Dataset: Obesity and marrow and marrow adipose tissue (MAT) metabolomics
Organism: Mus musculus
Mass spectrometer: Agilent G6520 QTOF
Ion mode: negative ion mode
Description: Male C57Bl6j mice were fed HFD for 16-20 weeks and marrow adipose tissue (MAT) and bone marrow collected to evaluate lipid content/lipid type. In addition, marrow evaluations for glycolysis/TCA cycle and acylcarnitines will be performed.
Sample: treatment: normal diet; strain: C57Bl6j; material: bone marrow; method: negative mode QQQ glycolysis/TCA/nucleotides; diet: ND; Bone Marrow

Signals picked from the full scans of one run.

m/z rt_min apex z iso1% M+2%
297.051 1.91 2.1e3 - - -
625.467 1.91 2.1e3 - - -
852.613 1.91 2.1e3 1 54 60
769.541 1.91 2.1e3 - - -
770.561 1.91 1.9e3 - - -
755.552 1.91 1.7e3 - - -
544.452 1.91 1.6e3 - - -
759.569 1.91 1.3e3 - - -
419.334 1.91 1.3e3 - - -
363.219 1.91 1.3e3 - - -
838.555 1.91 1.3e3 - - -
599.516 1.91 1.2e3 - - -
462.290 1.91 1.1e3 - - -
425.198 1.91 1.1e3 - - -
653.496 1.93 4.9e3 - - -
864.579 1.93 4.1e3 1 52 -
681.578 1.93 3.6e3 - - -
826.596 1.93 3.4e3 1 59 103
627.476 1.93 3.0e3 - - -
723.505 1.93 2.8e3 - - -
671.474 1.93 2.6e3 - - -
868.601 1.93 2.3e3 1 56 -
830.604 1.93 2.2e3 - - -
309.275 1.93 2.0e3 - - -
558.473 1.93 1.8e3 - - -
629.487 1.93 1.7e3 - - -
445.368 1.93 1.6e3 - - -
736.531 1.93 1.6e3 - - -
411.186 1.93 1.5e3 - - -
735.532 1.93 1.4e3 - - -
678.549 1.93 1.4e3 - - -
727.523 1.93 1.4e3 - - -
463.282 1.93 1.4e3 - - -
709.516 1.93 1.3e3 - - -
732.542 1.93 1.3e3 - - -
767.252 1.93 1.2e3 - - -
631.489 1.93 1.2e3 - - -
384.314 1.93 1.2e3 - - -
745.547 1.93 1.1e3 - - -
594.513 1.93 1.1e3 - - -
705.579 1.93 1.1e3 - - -
475.272 1.93 1.0e3 - - -
655.506 1.94 3.8e3 - - -
695.317 1.94 3.7e3 1 37 -
277.217 1.94 3.1e3 - - -
435.251 1.94 2.8e3 - - -
564.350 1.94 2.4e3 - - -
788.542 1.94 2.4e3 1 54 -
706.638 1.94 2.3e3 1 55 -
744.567 1.94 2.2e3 - - -
725.515 1.94 2.2e3 - - -
602.512 1.94 2.1e3 - - -
704.603 1.94 2.1e3 - - -
776.575 1.94 2.1e3 1 58 -
701.525 1.94 2.0e3 1 72 64
695.465 1.94 1.7e3 1 65 -
307.192 1.94 1.5e3 - - -
753.537 1.94 1.4e3 - - -
679.525 1.94 1.4e3 - - -
812.545 1.94 1.4e3 - - -
522.498 1.94 1.3e3 - - -
550.497 1.94 1.2e3 - - -
774.559 1.94 1.2e3 - - -
676.502 1.94 1.2e3 - - -
696.458 1.94 1.2e3 - - -
747.508 1.94 1.2e3 - - -
784.579 1.94 1.2e3 - - -
401.226 1.94 1.1e3 - - -
269.247 1.94 1.1e3 - - -
600.515 1.96 4.8e3 - - -
327.233 1.96 4.8e3 1 34 -
673.484 1.96 3.4e3 1 40 86
305.249 1.96 3.1e3 - - -
534.492 1.96 2.9e3 1 44 -
588.479 1.96 2.6e3 1 46 -
329.249 1.96 2.5e3 - - -
700.527 1.96 2.3e3 - - -
726.552 1.96 2.3e3 - - -
725.523 1.96 2.2e3 - - -
814.554 1.96 2.1e3 1 50 -
581.355 1.96 2.0e3 - - -
552.503 1.96 2.0e3 1 49 38
307.264 1.96 2.0e3 - - -
829.602 1.96 1.9e3 - - -
659.503 1.96 1.9e3 1 44 -
315.291 1.96 1.8e3 - - -
822.571 1.96 1.8e3 - - -
677.500 1.96 1.8e3 - - -
343.322 1.96 1.8e3 - - -
562.524 1.96 1.5e3 - - -
626.351 1.96 1.4e3 - - -
324.292 1.96 1.4e3 - - -
618.579 1.96 1.4e3 - - -
647.462 1.96 1.4e3 - - -
652.525 1.96 1.4e3 - - -
730.556 1.96 1.4e3 - - -
783.571 1.96 1.3e3 - - -
624.557 1.96 1.3e3 - - -
645.456 1.96 1.2e3 - - -
565.540 1.96 1.2e3 - - -
269.244 1.96 1.2e3 - - -
807.589 1.96 1.1e3 - - -
429.375 1.98 5.0e3 1 33 -
699.514 1.98 4.9e3 - - -
697.484 1.98 4.0e3 - - -
336.329 1.98 2.9e3 1 34 -
756.553 1.98 2.8e3 1 51 -
642.492 1.98 2.7e3 1 52 -
313.096 1.98 2.6e3 - - -
341.307 1.98 2.4e3 1 37 -
758.570 1.98 2.2e3 - - -
904.274 1.98 1.6e3 - - -
328.236 1.98 1.4e3 - - -
331.264 1.98 1.4e3 - - -
707.499 1.98 1.3e3 - - -
394.276 1.98 1.3e3 - - -
553.313 1.98 1.2e3 - - -
367.219 1.98 1.2e3 - - -
491.278 1.98 1.2e3 - - -
267.238 1.98 1.1e3 - - -
443.241 1.98 1.1e3 - - -
343.193 1.98 1.1e3 - - -
580.173 1.98 1.1e3 - - -
716.530 1.98 1.1e3 - - -
602.334 1.99 3.1e3 1 40 48
531.317 1.99 3.0e3 - - -
437.271 1.99 2.8e3 - - -
577.345 1.99 2.5e3 - - -
371.069 1.99 2.1e3 - - -
243.124 1.99 2.0e3 - - -
480.312 1.99 1.9e3 - - -
423.171 1.99 1.9e3 - - -
395.263 1.99 1.9e3 - - -
721.485 1.99 1.7e3 - - -
533.310 1.99 1.7e3 - - -
298.275 1.99 1.6e3 - - -
583.356 1.99 1.5e3 - - -
446.211 1.99 1.4e3 - - -
672.480 1.99 1.4e3 - - -
552.330 1.99 1.3e3 - - -
429.213 1.99 1.3e3 - - -
586.478 1.99 1.3e3 - - -
401.340 1.99 1.2e3 - - -
422.165 1.99 1.2e3 - - -
331.170 1.99 1.2e3 - - -
373.059 1.99 1.2e3 - - -
584.365 1.99 1.1e3 - - -
257.241 2.01 1.3e3 - - -
399.210 2.01 1.2e3 - - -
113.061 2.03 4.2e3 - - -
409.232 2.03 2.6e3 - - -
163.066 2.03 1.3e3 - - -
566.375 2.03 1.3e3 - - -
515.316 2.03 1.3e3 - - -
547.322 2.03 1.1e3 - - -
459.269 2.03 1.1e3 - - -
360.267 2.03 1.0e3 - - -
578.338 2.04 4.3e3 1 55 -
385.187 2.04 2.4e3 - - -
205.160 2.04 2.2e3 - - -
453.222 2.04 1.3e3 - - -
195.103 2.04 1.2e3 - - -
549.312 2.04 1.1e3 - - -
292.073 2.04 1.1e3 - - -
273.136 2.06 1.5e3 - - -
419.240 2.06 1.4e3 - - -
241.217 2.06 1.4e3 - - -
207.073 2.06 1.3e3 - - -
511.262 2.06 1.2e3 - - -
418.117 2.06 1.2e3 - - -
222.099 2.06 1.1e3 - - -
329.164 2.06 1.1e3 - - -
253.095 2.07 5.0e3 - - -
445.205 2.07 4.9e3 - - -
185.083 2.07 1.7e3 - - -
356.111 2.07 1.4e3 - - -
373.196 2.07 1.3e3 - - -
181.076 2.07 1.3e3 - - -
425.192 2.07 1.2e3 - - -
155.072 2.09 4.2e3 - - -
242.087 2.09 3.2e3 - - -
134.049 2.09 2.9e3 - - -
301.109 2.09 2.7e3 - - -
299.151 2.09 2.1e3 - - -
317.165 2.09 1.9e3 - - -
269.140 2.09 1.7e3 - - -
227.074 2.09 1.4e3 - - -
375.202 2.09 1.3e3 - - -
87.009 2.09 1.2e3 - - -
99.046 2.09 1.1e3 - - -
108.998 2.11 4.4e3 - - -
585.342 2.11 3.0e3 - - -
123.014 2.11 1.8e3 - - -
392.261 2.11 1.1e3 - - -
551.326 2.12 2.3e3 - - -
457.223 2.12 1.8e3 - - -
511.253 2.12 1.6e3 1 38 -
509.254 2.12 1.3e3 - - -
599.310 2.12 1.1e3 - - -
829.581 2.12 1.0e3 - - -
